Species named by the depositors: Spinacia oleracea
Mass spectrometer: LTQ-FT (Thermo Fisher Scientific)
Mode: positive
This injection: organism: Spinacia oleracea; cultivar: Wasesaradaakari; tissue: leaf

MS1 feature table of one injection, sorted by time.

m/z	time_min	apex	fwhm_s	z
1088.245	27.40	1.1e4	14	-
378.030	27.40	8.5e3	31	-
614.260	27.43	2.7e4	17	-
691.039	27.43	2.5e4	12	-
932.352	27.43	2.4e4	18	-
933.070	27.43	1.7e4	17	-
394.884	27.43	1.6e4	11	-
425.263	27.43	1.4e4	31	-
1358.737	27.43	8.1e3	11	-
661.360	27.47	2.0e4	19	1
839.408	27.47	1.7e4	10	-
1067.511	27.47	1.3e4	8	-
610.213	27.47	9.5e3	45	-
681.377	27.47	8.6e3	19	-
975.482	27.47	8.0e3	15	-
789.406	27.47	7.3e3	15	-
932.783	27.51	2.9e4	14	-
1087.908	27.51	1.4e4	16	-
1087.411	27.51	8.7e3	12	3
932.927	27.54	2.5e4	20	-
932.210	27.54	1.6e4	16	-
789.769	27.54	1.6e4	10	-
825.393	27.54	1.3e4	13	-
932.067	27.54	8.1e3	19	-
552.857	27.57	2.6e4	9	-
394.901	27.57	2.0e4	15	-
1087.576	27.57	1.9e4	17	2
502.598	27.57	1.9e4	15	-
460.712	27.57	1.8e4	7	-
1071.460	27.57	9.2e3	19	-
325.211	27.57	7.6e3	34	-
614.267	27.62	2.6e4	10	-
394.888	27.62	1.6e4	25	-
368.561	27.62	1.1e4	57	-
269.800	27.62	7.4e3	85	-
345.061	27.65	2.1e4	12	-
460.698	27.65	1.2e4	7	-
539.597	27.65	9.9e3	8	-
541.615	27.65	7.5e3	23	-
691.046	27.68	3.0e4	15	-
789.758	27.68	2.4e4	37	-
552.839	27.68	2.1e4	33	-
921.384	27.68	2.0e4	10	-
1105.651	27.68	2.0e4	35	-
308.001	27.68	1.7e4	31	-
460.703	27.68	1.6e4	13	-
502.582	27.68	1.5e4	15	-
368.565	27.68	1.2e4	13	-
378.030	27.68	8.5e3	16	-
539.608	27.68	8.0e3	22	-
1129.371	27.70	2.4e4	21	1
1070.461	27.70	1.9e4	20	2
1041.084	27.70	1.1e4	13	1
614.229	27.70	1.0e4	16	-
394.869	27.70	8.5e3	17	-
691.027	27.73	3.1e4	12	-
614.247	27.73	2.9e4	10	-
394.878	27.73	1.8e4	10	-
425.253	27.73	1.8e4	12	-
502.569	27.73	1.6e4	13	-
460.690	27.73	1.6e4	8	-
552.827	27.76	2.4e4	13	-
839.409	27.76	1.4e4	7	-
368.553	27.76	1.1e4	14	-
839.373	27.76	7.6e3	36	-
1233.559	27.79	2.4e4	12	1
809.398	27.79	1.3e4	14	-
378.030	27.79	9.5e3	13	-
1120.557	27.79	7.9e3	9	-
1097.689	27.79	7.3e3	7	-
350.117	27.82	2.4e4	16	-
502.590	27.82	1.3e4	5	-
249.206	27.82	9.4e3	92	-
691.016	27.85	2.3e4	11	-
614.238	27.85	2.2e4	11	-
552.817	27.85	1.9e4	11	-
394.872	27.85	1.6e4	13	-
502.561	27.85	1.5e4	14	-
460.682	27.85	1.4e4	9	-
425.246	27.85	1.3e4	12	-
368.547	27.85	9.7e3	14	-
1105.538	27.88	1.6e4	9	-
502.576	27.88	1.2e4	23	-
1254.581	27.88	9.5e3	8	-
661.360	27.88	8.8e3	13	-
457.332	27.88	8.5e3	8	-
649.396	27.88	8.1e3	10	-
1428.201	27.88	7.9e3	11	-
952.471	27.88	7.7e3	10	-
691.036	27.91	2.3e4	11	-
614.254	27.91	2.3e4	8	-
394.883	27.91	1.4e4	23	-
460.695	27.91	1.2e4	13	-
1244.587	27.91	9.7e3	8	-
266.233	27.91	8.9e3	25	-
373.140	27.98	1.5e4	8	-
541.282	27.98	1.4e4	22	-
691.370	27.98	1.3e4	11	1
350.117	28.01	2.6e4	11	1
691.060	28.01	2.2e4	19	-
614.277	28.01	2.2e4	24	-
789.778	28.01	1.8e4	22	-
998.259	28.01	1.6e4	7	3
1100.479	28.01	1.5e4	9	1
552.851	28.01	1.3e4	5	-
502.591	28.01	1.2e4	11	-
394.897	28.01	1.1e4	9	-
425.274	28.01	9.8e3	9	-
469.354	28.04	1.6e4	15	-
541.282	28.07	2.0e4	26	-
394.905	28.07	9.4e3	13	-
971.487	28.10	2.4e4	9	1
957.471	28.10	1.9e4	9	-
614.289	28.10	1.8e4	11	-
1121.533	28.10	8.8e3	15	-
649.395	28.10	8.0e3	18	-
552.860	28.13	1.7e4	15	-
1382.079	28.13	1.2e4	24	-
502.602	28.13	1.0e4	11	-
236.184	28.16	2.6e4	14	-
932.774	28.16	1.1e4	14	-
921.395	28.19	1.0e4	11	-
913.480	28.19	7.8e3	9	-
359.731	28.22	7.5e3	9	-
1307.594	28.28	2.8e4	9	1
469.354	28.31	2.0e4	19	1
614.256	28.31	1.9e4	10	-
691.035	28.31	1.9e4	9	-
552.832	28.31	1.5e4	9	-
1139.656	28.31	1.1e4	23	1
1105.637	28.31	1.1e4	12	-
350.117	28.34	2.6e4	21	-
1124.685	28.34	2.0e4	27	-
381.036	28.34	1.2e4	76	-
541.615	28.37	7.8e3	45	-
438.234	28.37	7.2e3	7	-
421.207	28.40	9.0e3	9	-
789.731	28.42	1.7e4	14	-
810.791	28.42	9.7e3	8	-
1113.376	28.45	2.1e4	8	1
552.811	28.45	1.4e4	10	-
394.869	28.45	1.2e4	8	-
1025.185	28.45	1.0e4	7	-
502.557	28.45	1.0e4	18	-
1062.457	28.45	9.6e3	8	2
460.681	28.45	9.2e3	5	-
460.693	28.48	1.5e4	34	-
368.554	28.48	1.1e4	13	-
249.206	28.48	8.5e3	13	-
533.130	28.48	7.2e3	10	-
425.265	28.51	1.5e4	8	-
266.233	28.51	1.0e4	8	-
691.048	28.53	2.9e4	10	-
614.268	28.53	2.6e4	17	-
236.184	28.53	2.6e4	15	-
789.765	28.53	2.4e4	10	-
1105.658	28.53	1.8e4	8	-
552.847	28.53	1.7e4	19	-
394.893	28.53	1.6e4	8	-
921.390	28.53	1.6e4	15	-
308.001	28.53	1.1e4	12	-
378.030	28.53	7.5e3	42	-
552.840	28.56	2.2e4	17	-
359.076	28.56	1.2e4	12	-
394.883	28.56	1.1e4	43	-
381.036	28.56	8.5e3	12	-
1069.159	28.59	3.1e4	8	1
552.830	28.59	2.1e4	35	-
921.363	28.59	1.5e4	15	-
394.881	28.59	1.5e4	12	-
1077.468	28.59	1.4e4	14	2
535.079	28.59	1.4e4	8	1
1055.198	28.59	1.0e4	17	-
1097.692	28.59	9.3e3	12	-
368.560	28.59	9.1e3	50	-
614.227	28.59	8.8e3	15	-
614.244	28.62	2.3e4	7	-
691.034	28.62	2.1e4	26	-
552.820	28.62	1.8e4	9	-
502.574	28.62	1.4e4	34	-
425.254	28.62	1.4e4	7	-
394.876	28.62	1.3e4	14	-
425.249	28.62	1.3e4	22	-
502.567	28.62	1.3e4	27	-
368.548	28.62	8.6e3	10	-
823.377	28.65	2.0e4	24	1
460.686	28.65	1.2e4	10	-
460.699	28.68	1.2e4	50	-
805.331	28.71	2.0e4	7	-
541.282	28.71	1.6e4	22	-
821.326	28.71	1.3e4	7	-
614.276	28.73	1.6e4	9	-
350.117	28.76	2.7e4	62	1
921.372	28.76	1.2e4	33	-
810.355	28.79	2.1e4	12	-
1123.682	28.82	2.8e4	23	-
1139.656	28.82	1.2e4	18	1
541.282	28.85	1.7e4	15	-
1382.086	28.85	1.1e4	16	-
1008.911	28.85	9.9e3	9	3
